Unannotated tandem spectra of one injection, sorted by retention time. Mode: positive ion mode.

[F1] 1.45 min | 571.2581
86.060[1108]
127.086[10000]
155.081[4929]
171.076[953]
187.107[8286]
247.111[4788]
250.118[764]
268.092[2571]
268.128[992]
286.103[1088]
325.150[1147]
367.161[1039]
417.179[2075]
571.252[2942]

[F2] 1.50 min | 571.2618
86.060[767]
127.086[6948]
155.081[3398]
171.076[634]
185.055[978]
187.107[10000]
240.097[644]
247.111[3315]
268.092[3152]
268.128[681]
286.103[1538]
325.150[945]
367.161[1584]
417.180[1517]

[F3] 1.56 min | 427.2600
86.096[3989]
98.060[2218]
126.055[1981]
140.070[684]
169.133[792]
183.149[9272]
195.112[983]
211.144[6812]
215.139[10000]
217.118[7607]
308.196[601]
314.170[6123]
330.201[1007]
427.255[4385]

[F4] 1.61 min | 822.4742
86.096[498]
127.086[916]
133.061[572]
155.081[1566]
183.149[358]
211.144[357]
212.103[1008]
213.087[1171]
229.154[2067]
230.113[10000]
326.207[2363]
327.166[523]
440.250[1853]
497.271[1793]

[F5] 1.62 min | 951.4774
86.096[363]
127.086[844]
133.061[579]
155.081[1555]
213.087[929]
230.113[10000]
240.170[218]
268.165[221]
497.271[2507]

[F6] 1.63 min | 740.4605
98.060[376]
116.070[330]
126.055[486]
155.081[368]
169.133[335]
171.112[497]
195.112[382]
197.128[421]
199.107[548]
229.154[7417]
298.175[534]
326.207[10000]
383.228[762]
415.254[1815]

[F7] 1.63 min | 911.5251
86.096[369]
127.086[1011]
133.061[629]
155.081[1678]
169.133[231]
213.087[959]
215.139[659]
216.143[265]
230.113[10000]
268.165[245]
415.255[459]
497.271[1958]

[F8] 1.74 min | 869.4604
127.086[307]
153.102[284]
155.081[525]
169.133[1718]
171.112[2593]
197.128[1586]
199.107[2710]
215.139[359]
217.155[1757]
280.165[236]
298.175[2683]
314.207[1305]
397.244[281]
415.255[10000]

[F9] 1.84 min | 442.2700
86.096[10000]
125.071[1520]
183.149[2852]
184.108[1328]
195.076[1935]
211.144[1246]
212.103[1993]
220.144[1826]
231.170[1343]
266.149[2571]
308.160[4099]
320.196[1437]
325.186[4243]
408.212[1235]

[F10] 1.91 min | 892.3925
84.044[298]
120.081[4375]
148.060[496]
166.086[6079]
181.097[2854]
183.148[227]
209.092[2415]
213.123[476]
217.133[1632]
245.111[8633]
263.139[501]
279.133[1221]
374.171[1531]
392.180[10000]

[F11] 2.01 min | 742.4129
98.060[565]
126.055[656]
127.086[1127]
155.081[2181]
188.068[327]
195.113[455]
226.155[284]
254.150[763]
263.138[6504]
268.165[410]
360.191[10000]
382.173[1145]
383.177[1213]
385.244[791]

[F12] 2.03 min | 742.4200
98.060[581]
126.055[592]
127.086[707]
155.081[1486]
188.068[415]
195.112[381]
235.105[275]
254.150[450]
263.138[6011]
268.165[318]
360.191[10000]
382.173[1975]
383.177[1993]
385.245[583]

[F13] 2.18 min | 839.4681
116.071[482]
127.086[429]
155.081[4858]
183.149[6055]
211.144[1262]
240.171[746]
252.134[2593]
309.162[384]
337.223[6694]
360.191[591]
365.218[6426]
480.282[10000]
498.241[417]
594.676[432]

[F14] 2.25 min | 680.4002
86.096[1680]
126.055[437]
183.149[358]
195.113[478]
199.107[294]
211.143[336]
217.118[5103]
296.160[1028]
314.170[10000]
391.234[343]
419.225[305]
427.253[1357]
617.323[776]
636.278[347]

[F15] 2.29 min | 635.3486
86.097[1781]
98.060[586]
126.055[805]
183.149[673]
195.113[588]
199.107[541]
211.144[645]
217.118[5732]
244.129[1298]
296.160[1067]
314.170[10000]
341.182[2412]
391.233[510]
427.254[646]

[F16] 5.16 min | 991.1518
157.067[580]
324.999[723]
343.005[4993]
420.020[890]
438.030[4131]
522.124[4167]
561.169[3550]
605.161[10000]
965.712[663]

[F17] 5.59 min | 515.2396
100.022[303]
175.086[10000]
187.087[1436]
188.094[3174]
190.032[7920]
201.102[3657]
202.108[283]
219.274[305]
221.074[9346]
221.153[281]
279.062[1263]
295.171[371]
345.007[320]
469.253[1005]

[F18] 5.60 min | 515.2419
100.021[384]
175.086[10000]
187.086[908]
188.095[756]
190.032[7705]
201.102[1317]
221.074[6304]
240.023[207]
279.062[482]
370.283[214]
473.931[235]
493.380[216]
495.437[204]

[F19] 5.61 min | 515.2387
100.021[422]
175.086[10000]
187.086[1052]
190.032[8574]
201.102[202]
221.074[5845]
221.154[420]
261.184[415]

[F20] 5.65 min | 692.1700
385.399[217]
412.008[2186]
425.017[241]
438.023[2622]
494.081[1123]
542.121[265]
594.192[336]
612.209[1589]
648.184[10000]

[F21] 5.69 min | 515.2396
100.021[451]
175.087[10000]
187.086[832]
190.032[7568]
221.074[7393]
221.153[306]
261.185[310]

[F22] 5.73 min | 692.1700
87.072[224]
89.978[202]
103.043[271]
225.058[226]
295.911[278]
412.007[1835]
412.255[259]
438.022[2810]
494.082[1220]
542.130[358]
557.829[285]
612.207[1129]
622.843[293]
648.184[10000]

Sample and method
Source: Pseudomonas
Mass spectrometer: Q Exactive
Study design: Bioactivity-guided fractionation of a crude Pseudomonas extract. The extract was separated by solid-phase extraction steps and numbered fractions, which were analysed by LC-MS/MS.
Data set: Fractions Pseudomonas
MassIVE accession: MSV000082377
